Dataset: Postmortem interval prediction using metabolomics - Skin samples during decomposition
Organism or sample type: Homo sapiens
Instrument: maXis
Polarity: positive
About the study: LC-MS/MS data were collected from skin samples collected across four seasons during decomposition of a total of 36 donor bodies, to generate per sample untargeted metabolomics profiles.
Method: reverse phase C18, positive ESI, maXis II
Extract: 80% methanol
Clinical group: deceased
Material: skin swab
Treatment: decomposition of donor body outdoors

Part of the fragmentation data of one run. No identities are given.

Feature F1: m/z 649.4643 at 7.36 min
    m/z (Th)       Height
-------------------------
    195.0980           59
    207.0982           77
    209.1158           39
    221.1136           77
    234.1227           55
    235.1326           21
    249.1291           23
    251.1246          100
    252.1256           19
    281.1312           35
    319.2209           32
    321.2373           36
    335.2153           18
    337.1016           64
    351.2094           58
    353.2750           18
    647.4390           55
    649.4602           81

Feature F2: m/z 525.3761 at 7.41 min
    m/z (Th)       Height
-------------------------
    183.1403            9
    211.1336            9
    229.1434          100
    230.1466           11
    279.2297           23
    280.2373           12
    297.2206            9
    337.2722           61
    338.2660           13
    339.2822           12
    489.3551           10
    507.3698           54
    508.3803           14
    509.3615            9
    522.3278           13
    523.3120            9
    523.3557           23
    525.3726           10

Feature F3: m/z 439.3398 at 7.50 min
    m/z (Th)       Height
-------------------------
     99.0787           12
    139.1223            8
    173.1256            9
    224.2141           13
    249.2203            8
    267.2359           19
    275.2113            8
    278.2470            9
    293.2085          100
    294.2188           29
    305.2427           11
    311.2227           28
    321.2427           11
    394.2593           11
    421.3303           13
    422.3321           23
    437.2666            9
    437.3248           11

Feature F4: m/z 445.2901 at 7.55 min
    m/z (Th)       Height
-------------------------
    109.1026            4
    161.1344            3
    163.1127            3
    165.0445            3
    231.1130            3
    251.1966            4
    251.8209            4
    275.1875            3
    301.1213            3
    301.1636           12
    301.2129          100
    302.1154            3
    302.2157           32
    303.2319            4
    425.3400            4
    428.3218            3
    443.2715            4
    443.3354           15

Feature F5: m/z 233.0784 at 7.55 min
    m/z (Th)       Height
-------------------------
    202.0576            8
    233.0771          100

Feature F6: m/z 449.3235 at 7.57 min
    m/z (Th)       Height
-------------------------
    169.0851           23
    277.1888            7
    279.2299            5
    303.2224            9
    308.2970            5
    319.2259           10
    331.2858            6
    367.3011            5
    385.3179            6
    404.3286            5
    411.3657            5
    429.3730            7
    431.3241           14
    433.3428            5
    447.2469            8
    447.3065           18
    447.3822            8
    449.3204          100

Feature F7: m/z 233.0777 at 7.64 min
    m/z (Th)       Height
-------------------------
    147.1102            5
    190.1708            7
    233.0794          100

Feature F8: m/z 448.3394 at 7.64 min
    m/z (Th)       Height
-------------------------
    137.0993           11
    155.0570           10
    169.0845           11
    194.9472           10
    259.0238           12
    265.2731           11
    273.1472           10
    275.1975           14
    278.1488           10
    279.2439           10
    283.2484           15
    302.2116           17
    303.1862           13
    303.2351           15
    404.3448           10
    446.2307           19
    446.3547           12
    448.3359          100

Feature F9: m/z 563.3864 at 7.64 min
    m/z (Th)       Height
-------------------------
    124.0494           16
    165.0873           24
    207.1356          100
    208.1381           20
    249.1412           21
    251.1228           39
    265.1177           12
    266.1124           11
    266.1497           23
    267.1545           46
    281.1339           16
    298.1378           69
    337.2417           14
    560.3801           13
    560.4182           25
    561.3994           43
    561.4472           43
    563.3911           88

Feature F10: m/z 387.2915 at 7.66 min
    m/z (Th)       Height
-------------------------
     97.0647            2
    103.0794            4
    105.0384           99
    105.0688            3
    106.0441            3
    107.0271            4
    123.0462          100
    124.0499            3
    130.0506            5
    148.0406            3
    185.1115            3
    213.1450            4
    231.1618            3
    323.2904            5
    351.0608            3
    367.3183            4
    369.3188            3
    385.3715            2

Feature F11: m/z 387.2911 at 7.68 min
    m/z (Th)       Height
-------------------------
    103.0782            5
    105.0369           62
    122.1083            7
    123.0205           11
    123.0476          100
    125.0219            6
    130.0492            9
    148.0620            9
    149.0651            6
    201.1422            5
    237.1605            5
    239.2279            5
    243.2006            5
    368.2136            6
    369.2229            5
    370.3615            6
    385.3221            8
    387.2879           11

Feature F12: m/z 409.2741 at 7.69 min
    m/z (Th)       Height
-------------------------
     97.1067            9
    105.0373           14
    151.1510            9
    155.1144           14
    171.1340            9
    245.1487            9
    247.2323           14
    265.2426           10
    277.2008           11
    277.2199           12
    293.1965           11
    311.2398           10
    357.2461            9
    363.1967            9
    365.3266           11
    389.2639           11
    407.2345           12
    409.2732          100

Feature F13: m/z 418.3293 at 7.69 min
    m/z (Th)       Height
-------------------------
    107.0623           79
    125.1341           74
    137.0649           74
    139.1067          100
    151.1115           78
    183.1122           92
    249.2128           62
    261.1632           82
    263.2363           66
    265.2468           93
    273.1865           59
    276.2438           95
    287.2408           67
    304.2078           66
    309.0847           67
    341.2522           68
    415.3157           64
    416.3339           55

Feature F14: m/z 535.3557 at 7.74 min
    m/z (Th)       Height
-------------------------
    117.0778            2
    121.1032            2
    129.1314            2
    173.1006            2
    239.0762            2
    243.1663            2
    251.1930            3
    253.1145            2
    254.1782            2
    277.1479            2
    283.2311            3
    291.1880            3
    418.3094            2
    518.3777            2
    532.3820            2
    533.2571            2
    533.3852           12
    535.3578          100

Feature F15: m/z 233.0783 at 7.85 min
    m/z (Th)       Height
-------------------------
    135.1212           14
    233.0754          100

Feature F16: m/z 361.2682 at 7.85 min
    m/z (Th)       Height
-------------------------
     93.0733            7
     95.0893            4
    105.0348            5
    113.1325            6
    121.1085           11
    163.0750           10
    166.1572            6
    203.1445            5
    227.2394            7
    267.2667            6
    268.2735            7
    303.2242            5
    313.1821            8
    315.1348            4
    341.3098            6
    342.3148            5
    359.1960            5
    361.2714          100

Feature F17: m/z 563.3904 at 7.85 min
    m/z (Th)       Height
-------------------------
    163.1001           11
    173.1082           13
    207.1009           22
    207.1331           58
    251.1208           22
    252.1387           12
    265.2509           59
    267.1575           32
    283.2565           51
    284.2481           12
    298.1382           19
    529.5027           17
    560.4248           45
    561.3298           25
    561.3676           18
    561.4176           44
    561.4900           12
    563.3983          100

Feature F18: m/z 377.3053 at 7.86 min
    m/z (Th)       Height
-------------------------
    107.0356           16
    123.0454           20
    125.0435           18
    184.2142           14
    185.1296           13
    190.1614           13
    196.1236           14
    223.2043           17
    225.1870           35
    233.2144           15
    244.8411           15
    247.2436           18
    304.1932           17
    341.1949           13
    351.1678           13
    355.1842           19
    375.2852           33
    377.3023          100

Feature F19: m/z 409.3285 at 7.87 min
    m/z (Th)       Height
-------------------------
     85.1019          100
     95.0866           59
     99.1191           41
    127.1441           81
    152.0734           40
    169.0906           62
    177.0910           98
    183.1331           51
    237.1483           84
    265.1801           50
    279.2033           48
    280.1814           47
    293.2128           63
    307.2314           51
    321.2455           40
    391.2644           40
    407.2738           49
    407.3178           60

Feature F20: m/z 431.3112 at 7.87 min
    m/z (Th)       Height
-------------------------
    109.1033            4
    111.0712            5
    130.0534            7
    166.0747            7
    168.1264            5
    175.0914            6
    176.1017            4
    207.1440            6
    288.2719            7
    293.2389            5
    297.2987            4
    298.2819            6
    388.3348            7
    411.3127            5
    412.3099           10
    429.2930            6
    429.3239            6
    431.3080          100

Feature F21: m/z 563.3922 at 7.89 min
    m/z (Th)       Height
-------------------------
     95.0857            5
    109.1026            6
    161.0954           11
    171.0710            8
    207.0944            5
    207.1337           13
    251.1278            5
    265.2533           13
    270.1472            4
    277.2206            5
    279.2325            5
    283.2611           12
    295.2237            6
    298.1384            6
    560.4377           11
    561.3906           10
    561.4167            9
    563.3964          100

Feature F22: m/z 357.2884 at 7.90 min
    m/z (Th)       Height
-------------------------
     95.0795            8
    102.0517            4
    130.0469            7
    161.0774            5
    173.0699            8
    190.1713            5
    199.0283            6
    207.1262            5
    245.2344            5
    250.2016            5
    263.2398            7
    266.2498            5
    277.1984            6
    305.2429            3
    313.3042            4
    322.2364            6
    355.2804           14
    357.2888          100

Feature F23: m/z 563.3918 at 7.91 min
    m/z (Th)       Height
-------------------------
     97.0616           10
    179.1083           11
    207.0994            8
    207.1312           10
    208.1387           12
    265.1822            8
    265.2282           13
    277.2005           13
    277.2155           14
    283.2581           11
    295.2212           15
    298.1430           19
    333.2680            9
    560.3996            9
    560.4234           13
    561.3644           26
    561.4278           18
    563.3886          100

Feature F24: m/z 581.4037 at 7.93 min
    m/z (Th)       Height
-------------------------
    107.0868           47
    188.1279           33
    189.1143           43
    207.1296           42
    268.1934           41
    271.1653           37
    282.2100           56
    293.2084           66
    296.2288           41
    299.1462           91
    337.3012           57
    339.2838           48
    562.4440           43
    563.3868           49
    579.3478           35
    579.3856           40
    579.4492           51
    581.3965          100

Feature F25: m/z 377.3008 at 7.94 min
    m/z (Th)       Height
-------------------------
    123.0410            4
    149.0385            5
    163.1134            4
    278.2124            2
    281.2566            2
    285.2391            5
    295.2353            3
    332.1948            4
    341.3197            4
    358.3027            2
    359.3397            3
    361.2435            2
    362.2267            3
    374.0905            3
    375.1667            4
    375.2859           11
    375.3177            4
    377.3016          100

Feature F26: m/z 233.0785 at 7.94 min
    m/z (Th)       Height
-------------------------
    232.1456            6
    232.1750            4
    233.0316            3
    233.0741          100
    233.1431           10
    233.2309            6

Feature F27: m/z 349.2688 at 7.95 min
    m/z (Th)       Height
-------------------------
    153.1126           33
    170.1550            6
    309.2648           22
    333.2271            8
    347.2570            6
    347.3382           24
    349.2675          100

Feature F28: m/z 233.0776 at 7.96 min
    m/z (Th)       Height
-------------------------
    176.0739           12
    233.0752          100

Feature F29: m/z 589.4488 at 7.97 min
    m/z (Th)       Height
-------------------------
    126.0864            5
    189.1035            4
    211.1323            5
    239.0013            5
    257.0330           18
    277.1978            6
    277.2182            7
    291.1721            9
    291.1953           10
    293.2092           13
    295.2271            8
    311.2318            7
    313.0927            8
    335.1052            6
    499.2896            5
    571.4420            5
    587.4137           22
    589.4478          100

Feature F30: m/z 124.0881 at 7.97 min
    m/z (Th)       Height
-------------------------
    123.9641           21
    124.0508           12
    124.0866          100

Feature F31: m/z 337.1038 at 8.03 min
    m/z (Th)       Height
-------------------------
     81.0733            3
     97.1021            2
    137.1367            4
    149.1316            2
    150.1387            3
    170.1609            3
    179.1866            2
    182.1536            3
    207.1749            3
    245.2372            4
    261.2201            3
    263.2003            2
    263.2367            3
    294.1808            2
    295.1694            3
    296.2683            3
    310.2038            3
    337.0994          100

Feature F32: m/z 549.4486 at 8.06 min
    m/z (Th)       Height
-------------------------
    121.0978           51
    155.0949           29
    173.1136           42
    179.1464           34
    189.1101          100
    195.0966           44
    235.1359           40
    236.1996           30
    237.2233           47
    269.2161           50
    277.2139           67
    279.2314           45
    295.2274           75
    297.2487           49
    335.1997           33
    377.2482           36
    377.3452           45
    547.3624           50

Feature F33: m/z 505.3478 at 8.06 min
    m/z (Th)       Height
-------------------------
     95.0841           14
     97.1036           14
    121.0969           16
    183.1394           12
    208.0735           12
    223.1685           13
    229.1407           24
    238.1527           14
    303.2356           13
    336.2502           16
    361.1895           13
    361.2711          100
    362.2814           43
    362.3387           13
    441.3410           12
    489.3620           12
    503.3481           27
    505.3455           92

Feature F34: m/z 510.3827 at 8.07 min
    m/z (Th)       Height
-------------------------
     95.0829           49
    130.1192           47
    139.1157           40
    192.0880           44
    194.1222           53
    213.1482           68
    227.1268           57
    229.1426           95
    311.2650           40
    337.2716           84
    338.2858           39
    491.3523          100
    491.3825           47
    492.3879           50
    494.3702           39
    507.3648           58
    508.3933           99
    508.4178           92

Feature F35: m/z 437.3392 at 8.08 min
    m/z (Th)       Height
-------------------------
     99.0850            4
    121.0969            4
    127.0407            5
    141.0465            4
    146.1063            4
    157.1140            6
    215.1319            5
    265.1657            4
    279.2344            8
    285.2419            4
    301.2127            4
    321.2747            5
    362.3083            4
    417.3399            9
    418.3395            4
    435.3057            6
    435.3400            6
    437.3389          100

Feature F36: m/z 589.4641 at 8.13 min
    m/z (Th)       Height
-------------------------
    133.1034            7
    169.1617            6
    170.0989            7
    215.1877            6
    233.2251            7
    243.1969            7
    273.2609            8
    277.2128           24
    289.2495           11
    291.1908           26
    297.2110            6
    309.2141            7
    319.2248           32
    335.2196            8
    400.3148            7
    497.4548           10
    571.4857            9
    587.4283          100

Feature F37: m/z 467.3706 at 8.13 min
    m/z (Th)       Height
-------------------------
     91.0616           35
     93.0763           33
    149.0890           30
    155.1102           30
    161.1159           31
    168.1240           47
    168.1417           38
    186.1547           94
    196.1535           29
    204.1606           65
    251.2338           29
    279.2403           43
    295.2211           82
    323.2953           50
    442.2874           36
    450.3870           46
    465.3143           34
    467.3740          100

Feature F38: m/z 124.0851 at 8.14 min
    m/z (Th)       Height
-------------------------
     82.9446            5
     83.0684            2
    124.0866          100

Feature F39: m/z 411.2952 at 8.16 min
    m/z (Th)       Height
-------------------------
     99.0483           65
    102.0597          100
    111.0809           57
    129.0764           44
    135.1235           51
    139.1147           68
    148.0528           39
    161.1344           51
    165.1155           44
    172.1201           49
    189.1120           40
    199.1284           42
    241.1389           49
    245.1824           45
    269.2007           74
    294.2739           46
    309.2041           52
    409.3171           76

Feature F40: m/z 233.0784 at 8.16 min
    m/z (Th)       Height
-------------------------
    233.0779          100

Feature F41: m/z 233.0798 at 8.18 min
    m/z (Th)       Height
-------------------------
    122.0963            6
    233.0801          100

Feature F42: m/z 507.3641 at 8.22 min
    m/z (Th)       Height
-------------------------
    110.1006            5
    141.1252            5
    161.0891            6
    183.1088            5
    195.1027           19
    198.1494            5
    228.1613            9
    240.2376            6
    251.1308            9
    279.2343            5
    321.2443            5
    339.2516            7
    490.3403            5
    491.3806           14
    504.3801           12
    505.3466            7
    505.3907            7
    507.3683          100

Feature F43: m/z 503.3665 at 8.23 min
    m/z (Th)       Height
-------------------------
    167.0780           45
    221.1109          100
    222.1039           40
    224.1674           38
    225.0821           42
    237.1103           40
    257.1552           38
    261.1441           40
    263.1629           38
    275.2089           46
    277.2128           52
    309.2425           38
    313.2713           60
    323.2993           53
    334.2451           45
    452.4125           41
    501.2287           38
    501.3518           74

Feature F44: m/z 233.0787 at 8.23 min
    m/z (Th)       Height
-------------------------
     84.0461            8
    163.1496           11
    187.1513           14
    212.0300           14
    233.0774          100

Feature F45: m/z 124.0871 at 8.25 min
    m/z (Th)       Height
-------------------------
    123.0974           17
    123.9923            6
    124.0900          100
    124.3563            7

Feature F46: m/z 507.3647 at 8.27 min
    m/z (Th)       Height
-------------------------
     93.0698            9
    189.1137            6
    211.1482            6
    213.1433            6
    223.0987            7
    229.1499            7
    236.1361            6
    263.2455            6
    291.1600            6
    323.2909            8
    327.1962            7
    335.2567            7
    491.3304            8
    492.3823            6
    504.3848           16
    504.4278            9
    505.3683           13
    507.3631          100

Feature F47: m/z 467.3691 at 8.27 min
    m/z (Th)       Height
-------------------------
    155.1061           68
    168.1397           36
    173.1184           58
    181.1262           30
    215.1315           37
    242.2108           37
    247.2469           41
    260.2354           39
    263.2342           36
    265.2510           69
    279.2326           49
    342.3740           30
    450.3932           41
    452.3812           32
    465.3019           28
    465.3275           43
    465.3826           59
    467.3727          100

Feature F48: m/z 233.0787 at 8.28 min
    m/z (Th)       Height
-------------------------
    105.0727            8
    233.0802          100

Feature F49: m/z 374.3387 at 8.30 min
    m/z (Th)       Height
-------------------------
     88.0695            2
    122.1026            3
    125.0859            1
    195.1201            1
    267.9249            1
    283.2632            1
    290.1934            2
    299.2498            2
    372.3568            2
    372.3802            3
    372.7180            1
    374.3352          100

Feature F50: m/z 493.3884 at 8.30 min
    m/z (Th)       Height
-------------------------
     83.0485            7
    109.0990           14
    111.1224            7
    207.0045            7
    209.0778            7
    215.1390           10
    224.1973           15
    242.2115           20
    247.2376            8
    260.2317           13
    265.2537            9
    279.2279            7
    475.3847           12
    476.3430            9
    477.3529            9
    491.3710           14
    491.3936           14
    493.3864          100

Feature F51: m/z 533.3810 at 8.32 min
    m/z (Th)       Height
-------------------------
     79.0547            1
     95.0858            2
    135.1247            2
    186.1913            2
    195.1026            3
    204.0968            2
    223.1099            2
    224.1668            1
    224.2021            2
    229.1365            1
    242.2161            2
    251.1237            2
    256.1934            1
    275.1242            1
    306.0600            1
    433.3551            2
    531.3921            3
    533.3812          100

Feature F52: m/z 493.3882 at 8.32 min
    m/z (Th)       Height
-------------------------
     93.0697            5
    109.0968            7
    129.1295            6
    224.2026           10
    235.1322           11
    242.2132           10
    247.1727            5
    260.2169            6
    263.2019            5
    263.2396            5
    306.2801            5
    323.2908            6
    401.3322            5
    475.3601            6
    475.3939            6
    490.3878           12
    491.3686           12
    493.3832          100

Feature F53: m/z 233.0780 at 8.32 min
    m/z (Th)       Height
-------------------------
    178.1070            3
    233.0790          100

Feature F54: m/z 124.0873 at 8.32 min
    m/z (Th)       Height
-------------------------
    123.0748            6
    123.0954           12
    124.0139            4
    124.0398            7
    124.0581           12
    124.0867          100

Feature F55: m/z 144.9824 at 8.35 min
    m/z (Th)       Height
-------------------------
    121.9408            8
    121.9650          100
    122.9721            5
    131.9547            6
    144.9804           55

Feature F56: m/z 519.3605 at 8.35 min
    m/z (Th)       Height
-------------------------
    163.1385           32
    179.1096           25
    180.0880           37
    189.1079           28
    195.0779           23
    221.1149           22
    224.2012           33
    236.1564           24
    264.1993           33
    275.2121           25
    309.1434           31
    323.2818           30
    372.3272           25
    373.3227           22
    481.2306           23
    514.7046           24
    517.3438           52
    517.3746          100

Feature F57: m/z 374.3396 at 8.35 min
    m/z (Th)       Height
-------------------------
    105.0694           10
    148.0603            7
    279.2467            7
    283.2736            9
    308.2467            6
    329.2462            9
    372.3497           21
    374.3347          100

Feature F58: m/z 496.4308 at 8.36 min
    m/z (Th)       Height
-------------------------
     95.0822           13
    184.1286           20
    213.1428           14
    215.1257           29
    224.2019          100
    242.1700           18
    242.2135           58
    260.2183           84
    261.2252           24
    323.2828           12
    351.3411           15
    478.4174           18
    479.3917           14
    480.3497           12
    494.3336           17
    494.3618           22
    494.3967           14
    496.4285           58

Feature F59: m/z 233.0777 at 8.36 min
    m/z (Th)       Height
-------------------------
    123.1156            6
    214.1510            8
    233.0754          100

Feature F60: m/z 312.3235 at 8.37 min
    m/z (Th)       Height
-------------------------
    101.0595            3
    111.0795            5
    135.1164            2
    149.0676            9
    163.1110            3
    174.1005            3
    175.1385            4
    189.1105            3
    205.8741            2
    213.1829            3
    256.2480            3
    258.8314            2
    275.1959            2
    275.2694            3
    293.2054            4
    293.2568            2
    310.3039            6
    312.3224          100

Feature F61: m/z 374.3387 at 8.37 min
    m/z (Th)       Height
-------------------------
    101.0670          100
    110.1026           51
    147.0549           68
    147.0758           68
    161.1279           69
    191.0044           44
    233.0754           44
    242.1816           66
    264.2425           60
    277.1850           43
    283.2486           66
    299.2513           65
    321.1664           70
    324.2751           77
    337.2458           39
    353.3415           77
    355.2974           58
    356.2937           40

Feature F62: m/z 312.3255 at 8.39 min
    m/z (Th)       Height
-------------------------
     88.0563           25
     97.1084           25
     98.0700           16
    105.0342           16
    109.1006           23
    111.0826           19
    115.0828           15
    139.1157           18
    139.1307           12
    140.1131           25
    141.0838           19
    203.1252           12
    211.1322           21
    256.2625           16
    279.2300           13
    293.2123           42
    293.2603           14
    312.3215          100

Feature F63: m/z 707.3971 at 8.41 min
    m/z (Th)       Height
-------------------------
    136.1194           10
    233.1828           15
    275.1976           10
    291.2062            9
    297.0184           11
    339.2818            9
    351.2562           12
    365.1377           12
    449.2156           17
    577.2632           14
    590.3830           11
    653.3643           11
    654.3605           14
    692.5114           10
    705.3983           11
    705.4509           14
    705.5067           13
    707.4012          100

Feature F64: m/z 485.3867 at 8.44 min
    m/z (Th)       Height
-------------------------
    109.0896           17
    168.1482           22
    182.1540           16
    195.1361           17
    200.2122           28
    229.1403          100
    230.1502           19
    243.2423           15
    260.2069           24
    281.2464           22
    283.2674           19
    297.2755           87
    303.2274           23
    311.2344           15
    467.3691           35
    468.3165           19
    468.3778           35
    483.3087           23

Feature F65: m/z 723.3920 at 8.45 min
    m/z (Th)       Height
-------------------------
    142.1474            3
    191.0989            3
    265.1768            5
    335.2108            3
    337.1655            4
    409.1289            4
    424.2668            5
    437.2169            4
    499.1477            4
    555.1921            8
    611.2716            8
    667.2585            3
    667.3314           20
    720.4573            3
    721.3928            8
    721.4265            8
    721.5126            7
    723.3919          100

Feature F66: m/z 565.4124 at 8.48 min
    m/z (Th)       Height
-------------------------
    113.0616            8
    137.1208           11
    157.1178            9
    179.0995           13
    223.2116            8
    265.2058            9
    283.1500          100
    284.1615           25
    285.1721           15
    323.2378           16
    323.2899           63
    324.2899           27
    328.2195            8
    450.3978            8
    562.4211            8
    562.4766           10
    563.3179            9
    563.3936           30

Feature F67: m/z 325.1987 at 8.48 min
    m/z (Th)       Height
-------------------------
     95.0919            7
    121.0863            8
    135.1232            4
    158.1509            7
    167.0990            5
    169.0686            9
    175.1456            6
    187.1347            7
    213.0494            6
    235.1223            9
    241.1985            6
    245.2073            8
    256.2698            6
    269.1359           10
    307.2422            7
    323.2146            7
    323.2810           21
    325.1964          100

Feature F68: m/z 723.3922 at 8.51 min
    m/z (Th)       Height
-------------------------
     92.0611            5
    119.0796            6
    176.0689            5
    265.1859            6
    277.2135            5
    278.2251            5
    294.2105            7
    381.2345            8
    439.2446            6
    439.2856            6
    521.2070            6
    535.4312            5
    593.2637            5
    669.2704            6
    720.4821            7
    720.5311            5
    721.4774           18
    723.3911          100

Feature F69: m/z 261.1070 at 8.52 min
    m/z (Th)       Height
-------------------------
    260.0929            2
    260.1767            2
    261.0729           18
    261.1101          100
    261.2216            3

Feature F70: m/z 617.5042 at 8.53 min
    m/z (Th)       Height
-------------------------
    109.1057            4
    171.1198            6
    189.1665            7
    191.1781            4
    319.2226           22
    320.2253            7
    321.2487            7
    421.3273            4
    505.3968            5
    505.4280            6
    517.4170            4
    526.4664            4
    599.5001            7
    600.5146            7
    614.4371            4
    615.2971            5
    615.4567           84
    617.5093          100

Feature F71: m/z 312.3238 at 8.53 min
    m/z (Th)       Height
-------------------------
     84.0828           20
    117.0854           15
    189.0672           13
    210.2299           12
    233.2265           15
    240.2393            7
    251.1748           21
    271.2565           13
    275.1907           16
    279.2037            7
    293.2002           21
    295.2195           14
    310.2800           13
    310.3078           46
    312.3224          100

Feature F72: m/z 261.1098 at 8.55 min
    m/z (Th)       Height
-------------------------
    259.3099            3
    261.1109          100

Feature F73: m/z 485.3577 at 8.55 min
    m/z (Th)       Height
-------------------------
     91.0393            3
    133.1012            3
    137.0996            5
    183.1460            3
    202.1488            3
    203.1840            4
    204.1516            3
    205.1269            3
    211.1742            3
    219.1961            3
    239.1524            3
    277.1846            3
    315.1014            3
    323.2814            3
    325.3123            3
    337.2771            3
    483.3364           29
    485.3577          100

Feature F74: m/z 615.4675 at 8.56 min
    m/z (Th)       Height
-------------------------
    187.0773            6
    195.1039           11
    199.1378            6
    297.1273            6
    311.2556           10
    317.2022            8
    319.2267           26
    320.2158            7
    333.1961            8
    335.2191           20
    338.2567           10
    427.3543            6
    561.4667            6
    599.4290            7
    612.4258            7
    613.4521           27
    613.4886            9
    615.4633          100
